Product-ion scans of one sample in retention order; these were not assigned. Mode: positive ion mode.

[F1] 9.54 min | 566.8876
data <- data.frame(mz = c(61.0192, 90.9728, 146.9816, 158.0903, 158.9626, 163.0527, 165.0500, 169.0964, 171.0782, 185.0979, 209.1326, 226.9500, 227.9549, 228.9543, 263.1741, 283.2647, 284.3000, 287.2454, 294.9385, 306.2067, 309.2740, 310.2783, 311.3197, 312.3153, 337.3118, 362.9236, 365.3793, 368.8701, 387.3713, 434.2653, 498.3075, 528.3527, 536.5587, 549.5364, 563.2354, 564.5248),
  relInt = c(10, 11, 13, 12, 42, 12, 13, 10, 10, 11, 10, 100, 13, 11, 11, 10, 10, 11, 12, 15, 18, 10, 10, 12, 11, 9, 10, 11, 10, 11, 18, 11, 14, 9, 10, 13))

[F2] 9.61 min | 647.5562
data <- data.frame(mz = c(135.1147, 158.9647, 162.9439, 184.0742, 201.1625, 226.9536, 251.0941, 271.2408, 288.9306, 293.9423, 310.1774, 332.2540, 340.3549, 361.2326, 376.1916, 376.8902, 393.1480, 416.8983, 419.3752, 419.7867, 421.3163, 434.3035, 445.3194, 454.3849, 482.3131, 483.3139, 519.4264, 520.3595, 520.4241, 535.3166, 589.3929, 590.4019, 621.4188, 644.5989, 645.5146, 647.5544),
  relInt = c(33, 13, 14, 14, 14, 24, 15, 12, 13, 12, 14, 13, 18, 12, 12, 14, 13, 21, 11, 17, 14, 14, 11, 18, 12, 13, 12, 13, 13, 14, 12, 14, 13, 15, 13, 100))

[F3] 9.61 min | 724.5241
data <- data.frame(mz = c(107.0929, 134.9991, 158.9623, 159.9643, 161.0958, 164.0298, 165.0120, 184.0719, 185.0794, 223.1197, 226.9457, 243.9379, 266.1613, 280.2672, 329.2048, 337.0276, 359.2582, 365.3002, 376.4192, 379.9274, 441.2447, 466.1405, 524.5341, 524.8575, 561.5450, 580.5244, 656.4055, 665.4573, 667.5164, 681.4847, 682.4850, 683.2269, 721.4733, 722.5210, 722.6140, 724.5348),
  relInt = c(34, 28, 55, 28, 30, 30, 27, 100, 30, 39, 58, 28, 29, 32, 27, 30, 31, 27, 34, 32, 32, 29, 35, 28, 29, 30, 27, 27, 28, 86, 43, 43, 30, 34, 27, 48))

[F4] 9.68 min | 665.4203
data <- data.frame(mz = c(46.0323, 109.1004, 119.0840, 123.1148, 131.0874, 145.1025, 147.1159, 169.1007, 173.1316, 175.1502, 183.1155, 199.1468, 201.1237, 203.1445, 207.1198, 211.1440, 223.1530, 225.1800, 226.9522, 233.1342, 237.1175, 237.1604, 238.1262, 245.1381, 249.1653, 253.1781, 261.1537, 265.1880, 277.2349, 301.0464, 302.2043, 309.1933, 317.2188, 426.3192, 455.3217, 663.4898),
  relInt = c(35, 60, 68, 39, 36, 74, 100, 39, 63, 43, 55, 94, 76, 47, 44, 40, 51, 43, 56, 37, 37, 89, 38, 76, 50, 39, 37, 66, 36, 38, 39, 43, 62, 36, 40, 40))

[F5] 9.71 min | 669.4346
data <- data.frame(mz = c(119.0855, 131.0807, 132.0892, 172.1702, 173.1293, 186.1387, 206.1350, 209.1345, 213.1587, 225.1622, 226.9476, 229.2124, 235.1283, 238.1325, 269.0960, 284.1964, 309.1306, 311.2964, 329.2550, 330.1796, 338.3322, 345.2414, 362.9227, 369.2068, 387.3092, 401.3098, 452.4416, 453.4484, 456.3157, 529.4580, 530.4539, 559.5038, 592.0986, 665.6517, 667.5459, 669.4302),
  relInt = c(51, 36, 42, 45, 37, 50, 42, 54, 50, 37, 92, 52, 49, 39, 48, 36, 39, 45, 42, 48, 45, 47, 48, 45, 42, 42, 37, 44, 52, 40, 47, 36, 41, 49, 42, 100))

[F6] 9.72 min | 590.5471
data <- data.frame(mz = c(126.9892, 158.9643, 159.1162, 174.1304, 179.8163, 179.9737, 202.1168, 204.1338, 211.0932, 252.8829, 256.2828, 276.1168, 277.1257, 279.7111, 283.2638, 284.2953, 285.2994, 286.0334, 286.3132, 291.2813, 310.3101, 312.0820, 312.3242, 313.3229, 336.3198, 338.3398, 338.8444, 363.2877, 387.1329, 401.2379, 420.3283, 455.3176, 467.3560, 525.2944, 588.4266, 590.5471),
  relInt = c(9, 9, 7, 8, 9, 7, 7, 13, 7, 9, 7, 9, 7, 8, 18, 67, 19, 7, 9, 10, 9, 9, 37, 21, 17, 9, 7, 8, 9, 9, 8, 8, 7, 7, 7, 100))

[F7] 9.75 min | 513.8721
data <- data.frame(mz = c(117.0527, 158.9620, 174.9409, 180.8072, 187.1141, 196.1026, 226.9522, 240.2642, 242.9229, 243.9873, 244.9171, 255.1251, 279.0661, 283.2596, 289.1906, 307.1857, 308.9837, 311.0183, 325.0495, 366.9057, 371.2158, 390.8439, 398.2554, 405.2319, 447.3418, 449.2477, 455.4322, 479.4252, 480.7980, 507.1243, 511.3549, 511.4198, 513.8678),
  relInt = c(16, 13, 16, 16, 12, 13, 17, 12, 28, 16, 12, 14, 19, 15, 13, 16, 10, 20, 17, 13, 14, 10, 15, 12, 15, 9, 11, 11, 13, 14, 11, 12, 100))

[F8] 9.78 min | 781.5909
data <- data.frame(mz = c(67.9254, 99.8887, 131.8288, 158.9696, 180.1580, 183.7746, 183.8744, 183.9985, 184.0724, 184.1069, 185.0763, 186.0818, 196.0721, 198.0945, 207.9995, 226.9508, 234.0010, 242.9230, 288.9135, 359.2731, 374.2611, 417.2556, 458.3549, 524.8572, 569.0999, 577.5453, 603.5654, 641.7822, 647.5581, 721.5072, 723.5037, 777.5634, 778.5653, 779.0751, 779.5737, 781.5880),
  relInt = c(4, 5, 5, 4, 4, 4, 5, 5, 100, 5, 22, 5, 4, 4, 7, 10, 5, 7, 4, 4, 4, 4, 4, 4, 4, 5, 4, 4, 8, 6, 6, 17, 14, 4, 8, 7))

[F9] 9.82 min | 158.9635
data <- data.frame(mz = c(145.0806, 146.0865),
  relInt = c(100, 37))

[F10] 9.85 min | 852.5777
data <- data.frame(mz = c(146.9817, 158.9604, 164.0067, 184.0701, 197.1122, 226.9505, 329.2153, 361.1226, 362.9164, 364.1982, 365.2314, 403.3164, 430.9097, 446.8799, 447.9224, 515.9187, 527.4621, 590.5357, 689.9153, 718.4734, 726.6910, 770.7421, 783.5730, 784.5848, 784.6606, 785.5938, 786.4871, 786.5975, 806.5717, 808.5926, 809.3304, 819.6102, 848.6175, 849.6288, 850.5417, 850.6373),
  relInt = c(8, 17, 8, 8, 10, 29, 9, 8, 10, 8, 9, 8, 9, 9, 9, 8, 8, 8, 8, 8, 9, 8, 8, 100, 14, 29, 8, 14, 14, 8, 8, 9, 19, 17, 8, 9))

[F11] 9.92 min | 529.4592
data <- data.frame(mz = c(135.0011, 140.1387, 156.1382, 158.9668, 179.0728, 180.1443, 180.9621, 189.0423, 203.1245, 217.0996, 235.0849, 252.1315, 265.1039, 287.1476, 321.1878, 329.2386, 342.2586, 347.0985, 377.2562, 403.1560, 407.2799, 424.3335, 431.3397, 459.2044, 460.9279, 461.3586, 474.3904, 483.2996, 486.4705, 515.4559, 522.3212, 526.0234, 526.2789, 527.4322, 527.4963, 529.4606),
  relInt = c(28, 25, 30, 42, 30, 17, 15, 20, 25, 20, 26, 24, 20, 17, 25, 22, 21, 18, 24, 18, 20, 15, 17, 20, 15, 17, 19, 16, 16, 18, 22, 18, 17, 27, 23, 100))

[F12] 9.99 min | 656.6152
data <- data.frame(mz = c(48.0496, 111.0809, 119.0896, 237.1080, 238.0860, 253.1335, 271.2106, 276.9366, 284.2998, 308.7175, 312.0780, 312.2291, 319.2230, 320.9524, 328.3131, 331.2278, 338.2656, 341.3564, 345.2776, 356.3790, 358.2174, 361.2769, 362.9195, 384.1911, 429.3012, 449.3425, 459.3022, 459.3491, 467.8670, 478.3275, 525.3710, 590.5521, 596.4703, 641.3423, 654.4599, 656.6133),
  relInt = c(23, 14, 21, 16, 17, 15, 21, 16, 31, 17, 17, 15, 16, 15, 15, 14, 19, 16, 15, 14, 17, 16, 17, 19, 23, 17, 14, 19, 14, 17, 20, 19, 14, 14, 14, 100))

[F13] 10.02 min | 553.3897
data <- data.frame(mz = c(111.1166, 121.1014, 123.0440, 123.1146, 128.9533, 135.0011, 149.1330, 151.1094, 161.0096, 172.1099, 207.1668, 210.2211, 216.9194, 226.9523, 236.0037, 263.2038, 264.1974, 295.2627, 297.2723, 298.2882, 311.2986, 313.1800, 314.1943, 315.1772, 319.2231, 363.1736, 373.2261, 485.3886, 515.2585, 531.9428, 538.1168, 550.3442, 550.6331, 551.2891, 551.3464, 553.3914),
  relInt = c(15, 14, 13, 14, 20, 19, 21, 15, 13, 12, 14, 14, 15, 16, 16, 15, 15, 16, 12, 14, 16, 100, 37, 28, 15, 14, 16, 13, 13, 13, 15, 13, 22, 19, 37, 28))

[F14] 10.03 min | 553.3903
data <- data.frame(mz = c(111.1124, 137.1286, 158.9618, 170.8493, 216.9165, 223.1340, 226.9516, 242.9319, 255.1598, 298.9172, 312.9291, 313.1790, 314.1789, 314.2216, 315.1781, 335.2037, 364.1902, 387.2891, 391.9965, 401.1180, 402.8646, 419.3173, 421.2173, 473.3427, 483.7458, 485.1204, 487.2167, 520.5591, 523.4174, 550.2732, 551.3448, 551.4309, 551.5430, 551.6341, 551.7018, 553.3865),
  relInt = c(17, 15, 13, 21, 18, 14, 22, 15, 24, 17, 16, 100, 49, 15, 24, 22, 24, 20, 16, 21, 17, 16, 23, 16, 14, 14, 19, 20, 18, 15, 22, 20, 18, 16, 22, 40))

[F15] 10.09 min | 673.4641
data <- data.frame(mz = c(155.0889, 175.1476, 193.0756, 197.1317, 222.7600, 226.9594, 263.1259, 264.9271, 265.1268, 288.1902, 288.9370, 294.9350, 301.2328, 358.0712, 362.9238, 377.2681, 378.2887, 379.9191, 418.2267, 426.1181, 466.2257, 478.3848, 539.4655, 560.1340, 561.4340, 583.4182, 584.6679, 587.5089, 590.6515, 605.4868, 613.4413, 613.5496, 662.6374, 671.3859, 671.5354, 673.4587),
  relInt = c(20, 18, 20, 16, 17, 16, 17, 17, 16, 19, 16, 20, 16, 15, 16, 19, 23, 18, 24, 17, 18, 22, 17, 19, 16, 21, 21, 22, 23, 17, 16, 16, 18, 100, 18, 38))

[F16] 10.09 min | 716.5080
data <- data.frame(mz = c(117.0927, 135.0752, 158.9610, 164.0066, 184.0708, 222.1608, 226.9540, 242.9237, 243.9407, 263.1904, 264.2660, 279.1524, 325.1390, 325.2179, 325.2682, 339.2472, 357.2812, 374.1838, 379.9152, 410.2682, 445.8897, 456.8849, 506.9002, 521.4936, 560.8309, 571.9547, 576.5446, 647.4558, 647.5654, 648.4617, 648.5637, 649.6028, 656.4669, 670.5455, 674.4501, 716.5092),
  relInt = c(19, 20, 17, 16, 29, 16, 100, 27, 18, 18, 16, 18, 17, 16, 18, 17, 20, 17, 17, 14, 16, 20, 18, 15, 19, 18, 15, 27, 31, 30, 17, 14, 18, 16, 15, 40))

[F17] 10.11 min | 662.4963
data <- data.frame(mz = c(69.8783, 107.9651, 153.0914, 158.9660, 205.1222, 226.9479, 237.1051, 239.1246, 243.9374, 299.1374, 310.2397, 312.2469, 325.0563, 328.1800, 336.9320, 362.9236, 367.2216, 373.1570, 379.9615, 407.2399, 438.2825, 455.3511, 489.4231, 517.4643, 521.3173, 550.3558, 592.8912, 595.3298, 603.4569, 613.5541, 622.4095, 656.4053, 659.2467, 659.4638, 659.5668, 662.4921),
  relInt = c(20, 25, 21, 55, 21, 72, 20, 22, 24, 22, 27, 31, 25, 29, 21, 28, 20, 23, 23, 27, 29, 29, 21, 25, 25, 25, 22, 21, 24, 26, 22, 24, 27, 24, 30, 100))

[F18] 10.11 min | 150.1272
data <- data.frame(mz = c(108.0808, 119.0571, 120.0804, 121.0759, 133.0761, 134.0966, 135.1075, 136.1053, 146.1653),
  relInt = c(50, 64, 40, 83, 100, 34, 52, 50, 5))

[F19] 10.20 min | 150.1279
data <- data.frame(mz = c(117.0582, 118.8966, 119.0654, 120.0823, 122.0775, 123.9614, 132.0799, 133.0754, 134.0944, 135.1044, 136.1058, 150.1273),
  relInt = c(35, 31, 27, 100, 25, 27, 37, 96, 73, 67, 68, 24))

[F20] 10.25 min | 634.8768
data <- data.frame(mz = c(158.9639, 174.1200, 180.0165, 225.0757, 226.1482, 226.9514, 227.0824, 227.9561, 228.9475, 264.2662, 279.1095, 285.1160, 294.9405, 322.3122, 338.3322, 357.3432, 362.2197, 362.9256, 400.3701, 418.1701, 430.9095, 449.3575, 493.4627, 507.1201, 527.1471, 540.3301, 542.8621, 564.5114, 569.3087, 591.4050, 591.4618, 592.4142, 619.4863, 631.4093, 631.4593, 632.3713),
  relInt = c(18, 5, 4, 6, 6, 100, 6, 8, 5, 5, 5, 5, 12, 5, 6, 6, 5, 8, 5, 5, 4, 4, 4, 5, 4, 5, 5, 4, 5, 7, 7, 4, 6, 5, 5, 4))

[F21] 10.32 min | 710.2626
data <- data.frame(mz = c(121.9676, 158.9654, 184.0730, 195.0343, 226.9465, 227.0043, 263.1095, 265.1945, 276.2784, 370.6599, 380.2871, 420.1199, 437.1968, 470.3227, 481.2423, 484.0738, 507.1819, 571.5023, 597.7099, 634.6058, 643.4902, 661.8177, 667.2351, 668.2405, 668.7434, 669.0572, 669.2339, 670.1844, 670.2388, 670.3337, 686.2538, 707.4716, 707.5015, 708.5269, 708.7440, 710.2599),
  relInt = c(8, 9, 20, 8, 12, 11, 8, 8, 8, 9, 9, 8, 9, 8, 8, 11, 9, 9, 11, 8, 11, 10, 100, 37, 8, 11, 69, 8, 29, 8, 10, 9, 9, 9, 8, 25))

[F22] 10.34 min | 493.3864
data <- data.frame(mz = c(98.0602, 156.9793, 192.0761, 197.0783, 211.0957, 223.1293, 247.1661, 257.2640, 260.2202, 264.1266, 264.7541, 269.1330, 270.1438, 271.1359, 272.1449, 279.1221, 295.1429, 319.2266, 357.1497, 381.2145, 381.2606, 382.2632, 382.3221, 383.2691, 384.1404, 431.3807, 435.0362, 436.8301, 447.3434, 480.0909, 490.3252, 491.2726, 491.3078, 491.4114, 491.8149, 493.3851),
  relInt = c(8, 9, 5, 6, 6, 5, 5, 5, 6, 4, 5, 7, 10, 7, 7, 6, 5, 7, 8, 6, 100, 20, 6, 7, 8, 7, 5, 6, 5, 6, 6, 5, 5, 7, 5, 74))

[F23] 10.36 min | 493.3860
data <- data.frame(mz = c(158.9608, 159.9940, 173.0452, 193.0836, 201.0096, 220.9444, 221.9293, 223.1339, 226.9800, 256.1360, 258.0750, 263.1255, 269.0726, 269.1357, 270.1438, 288.1291, 301.2071, 329.1642, 358.1497, 371.2091, 375.1959, 378.3191, 381.0864, 381.2596, 382.2627, 383.2638, 390.2340, 405.1952, 417.9456, 447.3435, 447.8526, 465.4695, 487.1505, 489.2996, 491.2961, 493.3866),
  relInt = c(15, 8, 9, 8, 7, 9, 7, 9, 7, 8, 7, 8, 7, 24, 15, 8, 9, 9, 8, 7, 7, 9, 7, 100, 24, 8, 10, 7, 10, 8, 7, 12, 7, 9, 17, 93))

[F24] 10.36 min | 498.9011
data <- data.frame(mz = c(118.8792, 126.1499, 140.9583, 158.9630, 159.0269, 159.8205, 160.2104, 202.2127, 205.1506, 217.0731, 218.1235, 226.9494, 227.8889, 228.9590, 229.2390, 265.0293, 273.1499, 310.9160, 315.9090, 347.7842, 349.2212, 359.2421, 432.1950, 434.8868, 495.2615, 495.3854, 496.2402, 496.4041, 496.8385, 497.2287),
  relInt = c(10, 8, 13, 100, 5, 4, 6, 5, 5, 10, 4, 77, 5, 11, 10, 9, 8, 10, 10, 3, 7, 10, 11, 9, 9, 8, 7, 10, 16, 10))

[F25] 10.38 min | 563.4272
data <- data.frame(mz = c(78.0270, 102.0892, 109.1006, 122.0952, 135.1190, 143.8994, 158.0200, 158.9628, 159.9665, 164.0804, 193.0782, 216.9297, 221.1065, 225.2455, 226.9506, 227.9529, 250.2496, 265.2724, 281.2864, 283.2614, 284.2910, 311.2894, 312.3240, 342.9460, 357.1532, 362.9160, 381.2536, 442.3141, 449.2871, 450.2807, 451.3153, 452.2962, 560.4286, 561.3993, 561.5177, 563.4276),
  relInt = c(5, 6, 7, 6, 5, 7, 4, 24, 6, 4, 5, 5, 4, 4, 100, 5, 4, 5, 4, 4, 10, 8, 5, 5, 4, 4, 6, 4, 5, 4, 6, 4, 5, 6, 5, 27))

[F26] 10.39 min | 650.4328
data <- data.frame(mz = c(133.0967, 138.9794, 169.0990, 171.1120, 175.1474, 179.0010, 180.0776, 212.1433, 213.1585, 226.9491, 239.1861, 243.9423, 245.1379, 249.1590, 264.1226, 264.1511, 281.1263, 282.1341, 303.1550, 310.8987, 329.2149, 388.8289, 398.8784, 399.4666, 409.2815, 420.8530, 423.1995, 438.7865, 444.2949, 478.0974, 518.2292, 587.4698, 617.3486, 647.4290, 648.4433, 648.9155),
  relInt = c(26, 26, 22, 27, 28, 26, 23, 29, 24, 64, 24, 25, 27, 21, 100, 24, 30, 23, 28, 22, 26, 24, 26, 23, 24, 22, 22, 27, 23, 23, 25, 29, 34, 31, 27, 27))

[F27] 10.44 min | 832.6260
data <- data.frame(mz = c(176.1544, 184.0672, 223.1430, 226.8604, 226.9512, 233.1192, 296.0084, 311.2917, 326.1726, 334.1631, 362.9099, 362.9323, 368.3203, 388.1978, 404.3232, 420.2383, 420.8834, 420.9644, 422.8820, 428.8155, 430.9083, 502.8822, 571.0082, 634.8817, 651.3398, 663.4872, 669.1810, 746.4901, 763.5063, 764.4648, 766.5945, 770.5536, 788.6577, 829.5300, 830.6094, 832.6306),
  relInt = c(18, 22, 19, 23, 82, 31, 25, 23, 23, 21, 35, 18, 24, 21, 22, 22, 22, 27, 29, 19, 56, 21, 19, 18, 19, 25, 22, 18, 18, 23, 21, 22, 21, 19, 27, 100))

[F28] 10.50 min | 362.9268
data <- data.frame(mz = c(90.9710, 158.9622, 159.0598, 159.9641, 211.0730, 256.2606, 275.1230, 277.2483, 361.2005),
  relInt = c(60, 100, 10, 25, 32, 25, 26, 41, 63))

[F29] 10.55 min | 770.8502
data <- data.frame(mz = c(122.1084, 124.0878, 158.9655, 184.0727, 185.0765, 186.0736, 207.9964, 217.1028, 226.9507, 228.9534, 235.1310, 294.9393, 306.2418, 341.2799, 347.1805, 358.1880, 361.2625, 362.6588, 362.9277, 362.9706, 405.2978, 430.9076, 432.9239, 498.9120, 515.4716, 566.9144, 658.0989, 704.3411, 709.4683, 754.4514, 767.4630, 767.5869, 768.4505, 768.5499, 768.5933, 768.6710),
  relInt = c(9, 12, 10, 82, 9, 8, 12, 9, 100, 8, 10, 20, 9, 8, 11, 9, 10, 10, 86, 8, 8, 27, 10, 8, 10, 11, 8, 8, 9, 9, 8, 9, 10, 9, 9, 9))

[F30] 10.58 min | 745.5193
data <- data.frame(mz = c(120.9638, 121.1169, 135.0059, 146.0002, 183.2115, 184.0706, 189.1110, 252.8619, 280.2703, 293.1922, 336.9251, 352.2912, 359.2842, 368.3053, 390.2151, 406.9835, 461.4112, 462.2319, 470.9361, 493.3079, 555.9338, 563.5391, 573.3685, 581.5111, 603.4612, 604.4645, 629.6161, 633.4698, 701.4333, 702.4671, 741.6080, 742.5837, 743.4303, 743.5266, 743.7002, 745.5172),
  relInt = c(23, 34, 20, 27, 19, 100, 22, 24, 24, 23, 25, 26, 20, 20, 20, 24, 24, 25, 22, 23, 22, 31, 26, 22, 22, 40, 20, 38, 24, 28, 20, 32, 24, 22, 22, 89))

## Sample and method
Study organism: Bryozoan and Tunicates
Acquired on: maXis
Study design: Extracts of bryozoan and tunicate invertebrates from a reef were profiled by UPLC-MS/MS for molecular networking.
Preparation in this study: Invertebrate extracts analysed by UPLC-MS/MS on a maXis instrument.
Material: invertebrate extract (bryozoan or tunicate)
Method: UPLC-MS/MS, maXis
Title: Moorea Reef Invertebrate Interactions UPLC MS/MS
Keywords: SILAC, Yeast
